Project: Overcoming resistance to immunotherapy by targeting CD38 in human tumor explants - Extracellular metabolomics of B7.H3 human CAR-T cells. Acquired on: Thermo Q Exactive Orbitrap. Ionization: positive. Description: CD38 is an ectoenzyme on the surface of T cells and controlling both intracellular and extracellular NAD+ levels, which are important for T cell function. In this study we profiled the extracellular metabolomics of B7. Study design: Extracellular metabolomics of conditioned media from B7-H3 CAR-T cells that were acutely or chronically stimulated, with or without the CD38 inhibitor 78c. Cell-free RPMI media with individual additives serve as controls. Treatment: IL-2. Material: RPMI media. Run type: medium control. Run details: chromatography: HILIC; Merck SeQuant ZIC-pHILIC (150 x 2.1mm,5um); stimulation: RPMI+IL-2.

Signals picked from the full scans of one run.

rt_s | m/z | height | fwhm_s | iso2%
355 | 236.124 | 3.9e5 | 21 | -
355 | 223.165 | 3.8e5 | 10 | -
357 | 176.066 | 2.1e6 | 17 | -
357 | 87.094 | 1.1e6 | 15 | -
357 | 132.085 | 1.0e6 | 18 | -
357 | 304.150 | 4.5e5 | 9 | -
357 | 371.237 | 4.4e5 | 48 | -
358 | 132.112 | 1.2e6 | 8 | -
358 | 118.080 | 1.2e6 | 16 | -
358 | 118.078 | 1.1e6 | 13 | -
358 | 82.065 | 7.7e5 | 21 | -
358 | 118.095 | 7.0e5 | 20 | -
358 | 118.075 | 5.4e5 | 17 | -
359 | 132.062 | 2.4e6 | 15 | -
359 | 70.073 | 2.7e5 | 16 | -
359 | 100.076 | 2.3e5 | 7 | -
360 | 231.098 | 2.1e6 | 20 | -
360 | 80.050 | 9.2e5 | 21 | -
360 | 115.076 | 7.0e5 | 17 | -
360 | 203.055 | 5.1e5 | 33 | -
360 | 84.081 | 2.8e5 | 9 | -
360 | 258.109 | 2.8e5 | 18 | -
360 | 291.202 | 2.6e5 | 9 | -
361 | 132.143 | 1.7e6 | 25 | -
361 | 416.261 | 6.9e5 | 11 | -
361 | 288.192 | 5.7e5 | 8 | -
361 | 217.082 | 5.5e5 | 20 | -
361 | 354.046 | 3.0e5 | 24 | -
362 | 198.088 | 1.7e6 | 5 | -
362 | 156.077 | 1.1e6 | 55 | -
362 | 126.066 | 1.1e6 | 6 | -
362 | 257.147 | 9.0e5 | 11 | -
362 | 118.101 | 8.5e5 | 11 | -
362 | 187.144 | 8.2e5 | 5 | -
362 | 110.071 | 5.3e5 | 11 | -
362 | 170.081 | 4.4e5 | 17 | -
362 | 123.041 | 3.4e5 | 22 | -
362 | 326.192 | 2.9e5 | 20 | -
363 | 140.068 | 1.2e6 | 13 | -
363 | 86.075 | 7.0e5 | 5 | -
363 | 156.042 | 5.3e5 | 11 | -
365 | 132.110 | 1.9e6 | 16 | -
365 | 133.108 | 1.6e6 | 7 | -
365 | 86.094 | 1.4e6 | 5 | -
365 | 87.094 | 1.1e6 | 9 | -
365 | 86.088 | 3.8e5 | 20 | -
366 | 86.101 | 7.5e5 | 20 | -
367 | 86.100 | 1.5e6 | 20 | -
368 | 132.098 | 2.6e6 | 7 | -
368 | 118.053 | 9.9e5 | 9 | -
369 | 132.063 | 7.3e5 | 13 | -
369 | 276.108 | 6.8e5 | 17 | -
369 | 217.104 | 2.8e5 | 15 | -
370 | 248.149 | 9.4e5 | 16 | -
370 | 171.028 | 4.0e5 | 13 | -
370 | 115.123 | 2.3e5 | 39 | -
371 | 188.062 | 7.9e5 | 9 | -
373 | 150.051 | 1.7e6 | 15 | -
373 | 90.066 | 8.1e5 | 13 | -
373 | 132.144 | 4.1e5 | 6 | -
374 | 173.056 | 3.4e5 | 14 | -
375 | 206.095 | 8.5e5 | 20 | -
375 | 337.162 | 4.5e5 | 8 | -
375 | 188.002 | 3.0e5 | 20 | -
375 | 205.019 | 2.4e5 | 21 | -
376 | 205.107 | 1.0e6 | 15 | -
376 | 134.032 | 9.1e5 | 21 | -
376 | 133.037 | 6.4e5 | 9 | -
376 | 239.086 | 4.7e5 | 20 | -
376 | 74.024 | 4.1e5 | 10 | -
376 | 289.118 | 2.4e5 | 13 | -
377 | 409.187 | 1.3e6 | 13 | -
377 | 105.056 | 1.3e6 | 20 | -
377 | 142.065 | 7.5e5 | 17 | -
377 | 117.057 | 7.4e5 | 17 | -
377 | 172.097 | 3.0e5 | 20 | -
377 | 213.087 | 2.9e5 | 20 | -
378 | 132.081 | 2.8e6 | 21 | -
378 | 249.061 | 1.4e6 | 18 | -
378 | 130.065 | 1.2e6 | 16 | -
378 | 150.050 | 1.1e6 | 10 | -
378 | 143.073 | 9.0e5 | 20 | -
378 | 243.053 | 8.5e5 | 21 | -
378 | 150.068 | 5.7e5 | 23 | -
378 | 115.021 | 5.7e5 | 18 | -
378 | 115.054 | 5.6e5 | 17 | -
378 | 136.031 | 4.7e5 | 14 | -
378 | 189.068 | 4.5e5 | 21 | -
378 | 150.046 | 4.3e5 | 17 | -
378 | 75.026 | 3.3e5 | 14 | -
378 | 164.092 | 3.0e5 | 14 | -
378 | 132.991 | 2.4e5 | 20 | -
379 | 170.060 | 2.1e6 | 18 | -
379 | 196.097 | 3.7e5 | 16 | -
379 | 167.090 | 2.3e5 | 11 | -
381 | 203.103 | 1.4e6 | 14 | -
381 | 105.037 | 1.1e6 | 17 | -
381 | 85.029 | 4.8e5 | 21 | -
381 | 188.082 | 4.5e5 | 21 | -
381 | 237.196 | 3.4e5 | 107 | -
381 | 155.082 | 2.7e5 | 13 | -
381 | 173.137 | 2.5e5 | 49 | -
381 | 105.052 | 2.3e5 | 15 | -
382 | 155.069 | 2.1e6 | 20 | -
382 | 158.068 | 1.9e6 | 21 | -
382 | 208.118 | 1.6e6 | 22 | -
382 | 227.079 | 1.6e6 | 18 | -
382 | 205.082 | 7.7e5 | 12 | -
382 | 160.108 | 6.7e5 | 15 | -
382 | 282.120 | 5.4e5 | 15 | -
382 | 241.082 | 5.1e5 | 29 | -
382 | 283.123 | 3.9e5 | 51 | -
382 | 157.072 | 3.4e5 | 28 | -
382 | 188.140 | 3.2e5 | 17 | -
382 | 155.075 | 3.0e5 | 17 | -
382 | 74.060 | 2.8e5 | 14 | -
382 | 174.113 | 2.6e5 | 36 | -
382 | 443.229 | 2.5e5 | 15 | -
383 | 150.064 | 2.3e6 | 17 | -
383 | 87.026 | 1.8e6 | 18 | -
383 | 150.067 | 1.2e6 | 18 | -
383 | 100.051 | 7.1e5 | 13 | -
383 | 160.076 | 5.1e5 | 16 | -
383 | 107.066 | 5.1e5 | 17 | -
383 | 388.190 | 4.9e5 | 22 | -
383 | 150.037 | 4.8e5 | 16 | -
383 | 105.001 | 4.6e5 | 16 | -
383 | 142.123 | 4.4e5 | 57 | -
383 | 74.024 | 3.5e5 | 6 | -
383 | 171.063 | 3.0e5 | 15 | -
383 | 228.036 | 3.0e5 | 13 | -
383 | 108.060 | 2.4e5 | 12 | -
384 | 109.063 | 2.3e6 | 21 | -
384 | 151.055 | 1.4e6 | 20 | -
384 | 106.049 | 1.2e6 | 18 | -
384 | 194.023 | 8.0e5 | 22 | -
384 | 150.010 | 7.6e5 | 10 | -
384 | 140.044 | 6.0e5 | 18 | -
384 | 191.085 | 2.9e5 | 18 | -
384 | 371.148 | 2.4e5 | 13 | -
384 | 338.138 | 2.4e5 | 10 | -
385 | 189.087 | 4.2e5 | 14 | -
385 | 150.039 | 3.4e5 | 9 | -
385 | 158.093 | 3.0e5 | 49 | -
386 | 133.038 | 7.3e5 | 13 | -
386 | 205.109 | 6.4e5 | 18 | -
386 | 133.027 | 6.2e5 | 14 | -
386 | 218.121 | 4.3e5 | 23 | -
386 | 152.065 | 4.1e5 | 23 | -
386 | 150.073 | 3.9e5 | 21 | -
386 | 169.134 | 3.3e5 | 54 | -
386 | 148.043 | 2.4e5 | 22 | -
388 | 138.055 | 1.8e6 | 17 | -
388 | 118.123 | 1.3e6 | 13 | -
388 | 238.109 | 6.8e5 | 13 | -
388 | 203.139 | 5.2e5 | 15 | -
388 | 167.082 | 2.3e5 | 35 | -
389 | 213.123 | 5.2e5 | 21 | -
389 | 128.954 | 3.1e5 | 30 | -
389 | 150.043 | 2.9e5 | 23 | -
390 | 252.113 | 2.5e5 | 8 | -
391 | 253.109 | 1.0e6 | 10 | -
391 | 222.097 | 5.7e5 | 31 | -
391 | 373.113 | 5.2e5 | 9 | -
391 | 199.064 | 4.6e5 | 15 | -
391 | 128.107 | 4.0e5 | 59 | -
392 | 487.179 | 1.7e6 | 12 | -
392 | 374.109 | 9.7e5 | 12 | -
392 | 230.102 | 8.2e5 | 20 | -
392 | 270.135 | 7.7e5 | 12 | -
392 | 275.091 | 7.3e5 | 9 | -
392 | 374.137 | 3.2e5 | 10 | -
392 | 250.051 | 2.8e5 | 50 | -
392 | 282.049 | 2.8e5 | 10 | -
392 | 175.087 | 2.8e5 | 43 | -
392 | 245.090 | 2.3e5 | 10 | -
393 | 353.117 | 2.4e6 | 5 | -
393 | 112.087 | 2.4e6 | 5 | -
393 | 266.075 | 2.0e6 | 14 | -
393 | 198.088 | 1.1e6 | 5 | -
393 | 204.124 | 9.3e5 | 5 | -
393 | 140.082 | 9.1e5 | 8 | -
393 | 178.123 | 8.3e5 | 23 | -
393 | 160.043 | 7.4e5 | 5 | -
393 | 126.066 | 7.0e5 | 29 | -
393 | 154.098 | 6.4e5 | 9 | -
393 | 110.071 | 6.0e5 | 5 | -
393 | 186.076 | 5.9e5 | 29 | -
393 | 215.139 | 5.1e5 | 9 | -
393 | 221.113 | 5.0e5 | 16 | -
393 | 152.082 | 4.7e5 | 5 | -
393 | 111.055 | 4.2e5 | 36 | -
393 | 207.124 | 4.0e5 | 8 | -
393 | 130.061 | 4.0e5 | 16 | -
393 | 136.087 | 4.0e5 | 7 | -
393 | 184.108 | 3.9e5 | 7 | -
393 | 113.071 | 3.8e5 | 7 | -
393 | 224.113 | 3.8e5 | 17 | -
393 | 128.082 | 3.7e5 | 6 | -
393 | 117.066 | 3.5e5 | 6 | -
